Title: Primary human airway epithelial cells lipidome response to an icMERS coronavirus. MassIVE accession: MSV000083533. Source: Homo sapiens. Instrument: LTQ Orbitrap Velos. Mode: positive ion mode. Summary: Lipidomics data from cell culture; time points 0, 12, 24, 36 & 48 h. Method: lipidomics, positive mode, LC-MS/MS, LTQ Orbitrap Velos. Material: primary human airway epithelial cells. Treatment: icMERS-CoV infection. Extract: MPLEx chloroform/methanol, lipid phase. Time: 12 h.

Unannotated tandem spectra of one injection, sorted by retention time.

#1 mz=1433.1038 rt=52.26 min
strong (>30%): 703.6995 730.6322 913.7128
medium (5-30%): 744.6548
weak (<5%): 685.7621 703.0804 717.7261 731.5050 914.5636

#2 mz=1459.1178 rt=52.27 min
strong (>30%): 703.6672 756.6266 939.7738
medium (5-30%): 770.6835 939.1541
weak (<5%): 685.6653 717.6688

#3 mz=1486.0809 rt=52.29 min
strong (>30%): 730.6566 756.6958
medium (5-30%): 744.6394 770.6882 939.8315 1427.2747
weak (<5%): 731.7640 755.8763 757.6891 781.7459 782.7678 913.7861 964.8070 965.8210

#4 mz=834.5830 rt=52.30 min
strong (>30%): 647.5711 675.6050 676.5737 703.6669 704.6200
medium (5-30%): 184.0380 356.1717 357.1813 563.4551 674.5919 692.5450 720.5623 788.8099
weak (<5%): 702.6890

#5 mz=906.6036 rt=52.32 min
strong (>30%): 355.0630 503.2146 564.4777 582.8135 646.7552 675.5951 848.8799 860.8718 875.0034 888.2797 888.9529
medium (5-30%): 284.2838 619.6895 870.7196

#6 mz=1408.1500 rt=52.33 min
strong (>30%): 703.6993 704.7268 705.6903 886.8226 887.8293 888.7960
medium (5-30%): 718.7332
weak (<5%): 685.7361 686.7529 717.7146

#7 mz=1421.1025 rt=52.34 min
strong (>30%): 703.6533 718.6582 901.7185
medium (5-30%): 718.0344 732.6448
weak (<5%): 685.7008 821.7694 902.5962

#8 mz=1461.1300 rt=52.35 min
strong (>30%): 703.6674 704.6996 756.6855 757.6846 939.7601 940.7804 941.7739
medium (5-30%): 705.7316 730.6503 731.6530 744.7319 758.6659 770.6519 771.6847

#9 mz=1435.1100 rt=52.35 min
strong (>30%): 703.6721 704.6987 730.6735 731.6456 913.7172 914.7434 915.7312
medium (5-30%): 705.6833 732.6107 744.6543 745.7120
weak (<5%): 717.6851 718.7407 746.7542

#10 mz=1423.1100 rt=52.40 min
strong (>30%): 703.6835 704.6895 718.6068 719.6550 901.6825 902.7230 903.7417
medium (5-30%): 705.6837 720.6792 732.7235 733.6708
weak (<5%): 686.7054 734.8247 887.8226

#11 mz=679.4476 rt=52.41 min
strong (>30%): 184.0731 549.3120 605.3749 661.4372
medium (5-30%): 185.0767 493.2499 495.2653 551.3276

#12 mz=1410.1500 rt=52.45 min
strong (>30%): 184.0732
medium (5-30%): 124.9998 185.0767 186.0775

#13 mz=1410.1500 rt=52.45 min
strong (>30%): 704.6810 705.6927 706.6963 887.8383 888.8073 889.7639
medium (5-30%): 703.6589 707.7950 718.7279 886.7830 890.7319
weak (<5%): 686.8245 687.7340 719.7816

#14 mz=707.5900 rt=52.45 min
strong (>30%): 184.0733 185.0770 186.0777
medium (5-30%): 187.0812
weak (<5%): 124.9998

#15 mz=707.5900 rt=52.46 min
strong (>30%): 184.0454 185.0544 186.0205
medium (5-30%): 187.0136 688.7358 689.7804
weak (<5%): 188.2165 583.6638 647.5466 648.8373

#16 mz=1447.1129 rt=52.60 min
strong (>30%): 703.6728 744.6702 927.7526
medium (5-30%): 743.7733 758.7273 927.1000
weak (<5%): 685.6414 704.7421 717.7276 742.7168 745.4197 925.7777 928.6460

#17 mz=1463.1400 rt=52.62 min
strong (>30%): 703.6622 704.7166 757.7505 758.7128 759.7416 760.6899 940.7980 941.7590 942.7825 943.7802
medium (5-30%): 705.7731 706.6838 756.7069 939.7086

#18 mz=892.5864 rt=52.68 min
strong (>30%): 632.7555 761.7882 874.7985 875.7578
medium (5-30%): 630.7561 631.6602 707.8342 760.8353 810.6769 816.7806 832.8116 851.0413 856.8213 867.8202

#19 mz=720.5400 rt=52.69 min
strong (>30%): 184.0558
medium (5-30%): 185.0077 660.6576 661.6179
weak (<5%): 186.0642 536.7231 659.8284 701.7423

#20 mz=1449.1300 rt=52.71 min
strong (>30%): 703.7190 704.7225 744.7111 745.6982 927.8239 928.8124 929.8116
medium (5-30%): 705.7380 718.7639 719.7792 730.7889 731.6769 746.6846 759.7806

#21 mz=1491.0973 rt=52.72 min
strong (>30%): 703.6505 788.7145 789.6808 971.8292 972.8262
medium (5-30%): 704.7414 705.7142 786.7660 787.7759 802.7911 969.8820 970.8646
weak (<5%): 730.8726 803.8524

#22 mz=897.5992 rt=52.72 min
strong (>30%): 184.0730 283.0186
medium (5-30%): 132.0482 194.1173 321.9632 571.4215 615.5369 615.6656 637.5139
weak (<5%): 327.3935 363.3340 489.4403 526.4999 601.5735

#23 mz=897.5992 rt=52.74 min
strong (>30%): 637.7269 780.6962
medium (5-30%): 265.1011 283.0717 603.8108 615.4751 626.7090 638.7238 712.7982 839.8287 879.2520 879.9420 881.2449 888.5093

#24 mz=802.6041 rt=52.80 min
strong (>30%): 183.9761 603.6225 617.6828 743.5824 784.7177
medium (5-30%): 504.3743 522.5637 619.6334 653.6415 683.5875 744.7113
weak (<5%): 444.2929 538.5021 742.6101

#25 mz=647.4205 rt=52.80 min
strong (>30%): 535.2971 591.3598 647.4224
medium (5-30%): 479.2344

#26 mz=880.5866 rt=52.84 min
strong (>30%): 556.7462 612.3074 620.7468 679.5775 765.7834 862.8718 863.7593
medium (5-30%): 281.2961 308.1472 405.3111 433.5120 745.6178 748.8535 845.8826

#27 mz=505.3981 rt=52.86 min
strong (>30%): 487.4756
medium (5-30%): 184.1466 221.1596 223.2722 385.4328 387.4597 445.3707 446.4214 447.4352 449.5155 459.4873 477.5821 488.4091
weak (<5%): 489.2945

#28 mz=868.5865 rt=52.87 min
strong (>30%): 575.6890 608.7583 683.7661 850.8190
medium (5-30%): 184.0756 311.2251 573.5400 624.8087 677.4678 685.7549 753.6566 755.5951 833.7152 851.9187

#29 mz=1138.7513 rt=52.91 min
strong (>30%): 675.4733 729.3197 731.5067 785.2926 841.5345 897.4183
medium (5-30%): 563.3101 619.3545 783.7290 787.6245 840.7412 843.7025 953.5779
weak (<5%): 728.2518

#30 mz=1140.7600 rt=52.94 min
strong (>30%): 676.4805 729.3606 730.3956 731.4344 732.5321 733.5665 785.3828 786.4381 787.4493 842.5006 843.5240
medium (5-30%): 620.5150 677.5472 898.8246

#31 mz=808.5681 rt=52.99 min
strong (>30%): 184.0803 537.4590 621.5673 649.6091 650.5727 666.5604 762.7136
medium (5-30%): 222.0558 606.5192 620.5597 648.6066 678.5808 694.5797 749.7368

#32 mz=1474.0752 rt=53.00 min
strong (>30%): 718.6750 730.6678 731.7540 744.6785 745.7085 756.6994
medium (5-30%): 719.6655 732.6963 757.6894 758.7037 770.8832 913.7048 955.8485 1416.2427

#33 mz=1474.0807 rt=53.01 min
strong (>30%): 718.6509 730.7520 744.7056 756.7015
medium (5-30%): 758.6522 770.7280 1415.2898
weak (<5%): 732.7450 768.8450 913.8193 927.8643 939.8285 952.9377 953.8173

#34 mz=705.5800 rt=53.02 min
strong (>30%): 184.0733
medium (5-30%): 185.0769 186.0776

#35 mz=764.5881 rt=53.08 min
strong (>30%): 579.6555 623.6191 706.6940
medium (5-30%): 184.1013 577.7621 578.7028 746.6719
weak (<5%): 185.1336 581.6226 603.7610 624.5299 666.7593 705.6243 721.7375

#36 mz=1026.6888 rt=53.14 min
strong (>30%): 540.6288 864.7982
medium (5-30%): 302.1851 522.6018 702.6798 1008.8464
weak (<5%): 399.9913 967.7269

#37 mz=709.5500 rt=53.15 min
strong (>30%): 184.0733 185.0769
medium (5-30%): 186.0776
weak (<5%): 124.9998 187.0809

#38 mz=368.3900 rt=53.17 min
strong (>30%): 368.3883
weak (<5%): 101.0456 146.8922 159.1142 193.8321 225.9047 315.1576 351.8303

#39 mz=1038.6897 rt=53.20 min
strong (>30%): 534.6015 1020.9025
medium (5-30%): 552.7108 714.7520 858.7646 876.7816 1003.0673
weak (<5%): 264.2719 436.2607 516.7357 696.7188 980.9033 994.4830 1021.8425

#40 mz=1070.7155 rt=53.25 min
strong (>30%): 584.6615 908.7126
medium (5-30%): 498.5364 566.7798 746.7374 1053.0201
weak (<5%): 585.5841 757.7355

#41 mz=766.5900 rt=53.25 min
strong (>30%): 146.9817 184.0732 766.5812
medium (5-30%): 185.0769 561.4879 583.4690 707.4626
weak (<5%): 95.0855 109.1009 124.9996 135.1161

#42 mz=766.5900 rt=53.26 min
strong (>30%): 625.6566 707.5975
medium (5-30%): 184.0946 583.5986 708.7321 748.8247
weak (<5%): 377.3763 581.8336 594.6984 624.7262 626.6578 723.1981 749.7749

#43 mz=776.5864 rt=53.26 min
strong (>30%): 591.6439
medium (5-30%): 184.0443 758.6608
weak (<5%): 705.6111 718.7859

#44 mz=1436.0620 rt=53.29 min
strong (>30%): 706.6917 707.7025 730.6746 731.6803
medium (5-30%): 720.7292 721.7582 744.6876 745.7348 890.8357 913.8783
weak (<5%): 889.8259 914.8187 1377.3021 1378.2291

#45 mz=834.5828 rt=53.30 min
strong (>30%): 184.0471 563.4320 647.5721 675.5981 676.5862 692.5732 788.7129
medium (5-30%): 632.6418 646.5515 674.6157 703.6884 704.6793 720.6625 816.8923

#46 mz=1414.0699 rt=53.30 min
strong (>30%): 706.6374 707.6331 708.6256
medium (5-30%): 720.6485 721.7407 890.8296
weak (<5%): 722.6379 889.7272 891.8674 1354.1592 1355.2728

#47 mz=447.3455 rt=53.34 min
strong (>30%): 141.0714 289.1296 307.1923
medium (5-30%): 85.0852 148.9888
weak (<5%): 429.5195

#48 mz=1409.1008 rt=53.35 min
strong (>30%): 703.6844 706.6553 889.7167
medium (5-30%): 720.6331
weak (<5%): 702.7078 705.7996 717.6777 809.6361 888.0574

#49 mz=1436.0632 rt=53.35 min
strong (>30%): 706.6473 730.6754
medium (5-30%): 720.7437 730.0126 744.6553 889.7173 913.8131 1377.2805
weak (<5%): 707.6537 731.6725 732.6766 914.8235 915.8610

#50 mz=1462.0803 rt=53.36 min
strong (>30%): 706.6605 756.6984
medium (5-30%): 720.7432 730.6216 731.6776 770.6886 939.8143 1403.3597
weak (<5%): 718.7334 732.6549 744.8298 757.7399 889.7196 941.8876

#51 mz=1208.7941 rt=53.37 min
strong (>30%): 727.5298 731.5388 783.6040 837.4978 893.5697 949.6465 1005.8473
medium (5-30%): 671.3491 675.6162 781.4679 892.9038 948.9099 1005.2156 1191.0936

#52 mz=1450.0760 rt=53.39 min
strong (>30%): 706.6273 707.6461 744.6521 745.6661
medium (5-30%): 720.6564 721.7116 758.6985 759.7629 889.7335 927.8373
weak (<5%): 928.8905 1391.1522 1392.2158

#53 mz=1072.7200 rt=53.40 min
strong (>30%): 584.8041 585.7271 586.6558 748.8080 910.6361
medium (5-30%): 498.5558 500.4039 566.7277 567.7283 568.7614 747.9102 909.0540 1054.9375 1072.7251

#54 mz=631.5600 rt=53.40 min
strong (>30%): 341.4174 342.3796 345.2403 346.3794 347.3142 557.5717 613.6128
medium (5-30%): 177.1842 267.3032 268.3105 271.3163 290.3413 343.3445 575.7419

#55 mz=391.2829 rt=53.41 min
strong (>30%): 149.0286 279.1900
medium (5-30%): 113.1300 167.0426 261.1194 373.3695

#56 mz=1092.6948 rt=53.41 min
strong (>30%): 930.6479 1092.7013
medium (5-30%): 931.6480
weak (<5%): 365.1055 509.1474 527.1580 768.5955

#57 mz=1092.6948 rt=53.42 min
strong (>30%): 930.8521 931.8600

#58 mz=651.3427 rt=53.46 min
strong (>30%): 295.2630 321.9984 634.2930
medium (5-30%): 277.2747 632.8370
weak (<5%): 371.0653 595.4302

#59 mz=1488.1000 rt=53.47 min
strong (>30%): 706.6471 782.6791
medium (5-30%): 720.7217 730.6349 731.6730 732.6531 744.7430 756.6761 757.6836 758.7272 781.8387 796.6814 965.8678 1429.2378

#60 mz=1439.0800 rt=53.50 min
strong (>30%): 706.7041 707.6950 732.7180 733.6893
medium (5-30%): 708.6956 720.6986 721.6932 730.7122 731.6940 746.6848 747.7251 889.7343 1380.2635
weak (<5%): 1379.3221

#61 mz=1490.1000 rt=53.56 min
strong (>30%): 706.6576 707.6723 732.6797 733.6796 756.6660 757.6754 782.6754 783.7070 784.7034
medium (5-30%): 708.6347 721.6938 745.7123 758.6962 797.7935

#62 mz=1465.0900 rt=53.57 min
strong (>30%): 706.7290 707.6921 708.6987 732.7000 733.6997 756.7534 757.7146 758.7093
medium (5-30%): 721.7118 746.7350 759.7161 771.7426 772.7032 1405.2811

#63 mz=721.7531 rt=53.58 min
strong (>30%): 184.0497 368.4214 369.4232
medium (5-30%): 355.4288 539.6681 662.7522 663.5762 704.5980 705.6404
weak (<5%): 185.1489 370.1160 664.6512 677.6455 687.6072

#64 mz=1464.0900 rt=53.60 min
strong (>30%): 706.6434 707.6418 732.6818 756.6652 757.6720 758.6548
medium (5-30%): 708.6243 720.7289 721.7004 731.6635 733.7175 746.6895 771.6865 1404.2954

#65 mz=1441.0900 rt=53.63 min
strong (>30%): 706.7147 707.6963 708.6964 732.7279 733.7230 734.7017
medium (5-30%): 709.7571 720.7338 721.8029 722.7319 735.6932 747.7300 748.7034 1381.1925

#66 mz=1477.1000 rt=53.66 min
strong (>30%): 732.7062 733.7263 744.6954 745.6957
medium (5-30%): 706.6791 707.6534 746.7026 747.6954 758.8090 759.7208 770.7116 771.6671 927.7637 1418.2999

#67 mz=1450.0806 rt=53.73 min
strong (>30%): 706.6757 732.7072 744.7173
medium (5-30%): 718.6653 720.7261 758.7594 889.8429 927.7458 1391.2565
weak (<5%): 706.0436 717.7847 733.7190 746.7753 915.9308

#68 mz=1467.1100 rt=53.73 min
strong (>30%): 732.6952 733.7078 734.6912
medium (5-30%): 735.6558 746.6884 747.7118 748.7217 917.7684 1407.2745
weak (<5%): 706.6849 760.7861 915.7421 916.7148 1408.2456

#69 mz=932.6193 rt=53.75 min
strong (>30%): 575.5999 874.7809 897.1425 897.8445 914.9340
medium (5-30%): 566.3436 706.7361 732.8184 830.1260 852.8170 858.6157 864.9667 914.0626 915.8657

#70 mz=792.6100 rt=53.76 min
strong (>30%): 184.0734
medium (5-30%): 146.9818 185.0769 587.5029 609.4845 733.4767
weak (<5%): 186.0779 224.1045 324.2589

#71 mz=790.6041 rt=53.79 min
strong (>30%): 605.6498 732.7173
medium (5-30%): 603.6580 604.7105
weak (<5%): 184.0466 606.5024 649.8643 731.8361 772.8837

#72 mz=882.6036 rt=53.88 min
strong (>30%): 611.5056 823.8502 864.8635
medium (5-30%): 308.3186 522.4637 590.2256 616.6168 619.6331 622.8633 732.7382 822.7097 824.7853 847.9175 863.9821

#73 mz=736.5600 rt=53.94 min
strong (>30%): 184.0733 185.0769 186.0776
medium (5-30%): 124.9998 187.0810

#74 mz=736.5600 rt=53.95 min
strong (>30%): 184.0214 185.0333 186.0394
medium (5-30%): 186.9988
weak (<5%): 677.6541 693.5492

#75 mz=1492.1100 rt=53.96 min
strong (>30%): 732.6741 733.6883 734.6782 757.7740 758.7102 759.6985 760.6908
medium (5-30%): 735.6918 746.8337 747.7447 756.6801 772.7572 773.7333 774.8291

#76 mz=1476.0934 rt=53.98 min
strong (>30%): 732.6873 744.6813
medium (5-30%): 706.6951 746.6888 758.7227 770.7545 915.7703 927.8472 1417.2061
weak (<5%): 705.7242 733.5839 743.7443 745.6713 953.8945

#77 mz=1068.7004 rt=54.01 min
strong (>30%): 1050.8296
medium (5-30%): 546.6821 564.6321 582.7424 692.3824 694.4271 726.7072 888.8364 906.8981
weak (<5%): 466.4271 488.4724 630.0324 712.4489 1009.6857

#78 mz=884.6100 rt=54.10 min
strong (>30%): 840.9867 853.0388 866.7897
medium (5-30%): 324.2135 603.9552 606.5758 629.7220 636.8179 743.7915 798.8458 825.7960 826.6450 827.3495 867.9131

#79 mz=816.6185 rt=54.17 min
strong (>30%): 631.6475
medium (5-30%): 184.0297 629.7089 630.6926 798.7380
weak (<5%): 632.5256 758.7852 799.8215

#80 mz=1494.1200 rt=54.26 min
strong (>30%): 732.7139 733.7318 734.7372 735.7177 758.7499 759.7642 760.7515 761.7538
medium (5-30%): 747.8445 748.7311 773.7870 774.7792 775.8011 1434.3927

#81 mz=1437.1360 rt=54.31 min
strong (>30%): 706.7274 732.6956 915.7595
medium (5-30%): 705.7828 720.7600 733.7007 746.7941 916.7839
weak (<5%): 704.9480 719.7761 734.6276 889.8600 917.8668 1379.2778

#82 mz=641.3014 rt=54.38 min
strong (>30%): 267.2523 624.2109
medium (5-30%): 340.0110
weak (<5%): 249.2635 368.3976 622.7357

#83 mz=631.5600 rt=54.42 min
strong (>30%): 341.3807 342.3647 343.3963
medium (5-30%): 272.3166 293.3025
weak (<5%): 271.2499 397.4319 557.6808 613.7351

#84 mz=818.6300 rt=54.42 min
strong (>30%): 184.0737 632.8466 633.7833 732.8163 759.7777 760.8973 800.7874
medium (5-30%): 605.8396 606.7020 630.7515 631.8174 659.4608 758.8884 801.7860

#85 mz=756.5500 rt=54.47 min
strong (>30%): 184.0427
medium (5-30%): 696.5596 697.5707
weak (<5%): 184.7926 572.6755 573.6144

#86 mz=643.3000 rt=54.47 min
strong (>30%): 626.2493
medium (5-30%): 267.3255 269.3243 341.0124 342.0035 625.0068
weak (<5%): 250.3114 340.1807 359.3676 624.3455 633.6393

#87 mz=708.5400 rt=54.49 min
strong (>30%): 184.0732
medium (5-30%): 185.0768 186.0775
weak (<5%): 124.9997

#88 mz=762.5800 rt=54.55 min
strong (>30%): 184.0732
medium (5-30%): 185.0768 186.0775 187.0813

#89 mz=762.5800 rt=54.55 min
strong (>30%): 184.0163 577.5971
medium (5-30%): 185.0347 186.0117 187.1310 744.5763
weak (<5%): 579.6047 621.6664 703.8073

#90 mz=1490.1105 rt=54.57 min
strong (>30%): 732.6552 758.6714
medium (5-30%): 746.6968 772.6638 941.7590 1431.2570
weak (<5%): 733.6548 759.6248 915.7390

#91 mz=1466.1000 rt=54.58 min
strong (>30%): 732.6774 733.6974
medium (5-30%): 706.6219 707.6569 734.6813 746.7135 747.7168 758.6549 759.6769 916.7897
weak (<5%): 748.6689 760.7129 1406.1703 1407.2603
